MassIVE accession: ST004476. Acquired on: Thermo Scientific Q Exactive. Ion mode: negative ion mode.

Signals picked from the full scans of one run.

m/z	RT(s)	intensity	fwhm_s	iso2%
138.020	451	3.5e5	69	-
158.846	451	1.9e5	13	-
174.839	451	1.3e5	7	-
200.023	451	1.2e5	14	-
154.014	451	1.2e5	10	-
126.905	451	5.1e5	65	-
129.092	451	3.6e5	326	-
71.013	451	3.4e5	45	-
107.036	451	1.5e5	33	-
101.026	451	1.3e5	6	-
111.009	451	2.3e5	18	-
86.025	452	2.2e5	98	-
87.045	452	6.4e5	83	-
135.051	452	4.9e5	197	-
266.089	452	4.7e5	11	-
253.031	452	2.0e5	30	-
152.883	452	1.6e5	18	-
115.076	453	7.8e5	217	-
193.815	453	1.7e5	16	-
115.007	454	2.8e5	225	-
92.025	455	1.2e5	102	-
105.046	455	1.5e5	15	-
236.004	456	2.7e5	36	-
96.962	456	1.4e5	3	-
101.061	458	8.3e5	104	-
139.984	458	4.3e5	16	-
117.056	458	1.3e5	67	-
72.009	458	2.9e5	72	-
109.041	459	2.5e5	137	-
121.944	460	2.8e5	44	-
96.962	460	1.3e5	4	-
187.861	461	4.2e5	24	-
129.019	461	3.2e5	21	-
141.070	461	1.4e5	17	-
632.301	462	2.2e5	12	-
193.013	462	2.1e5	13	-
189.858	463	2.5e5	18	-
88.997	463	1.7e5	8	-
227.201	463	1.6e5	326	-
435.152	464	2.1e5	15	-
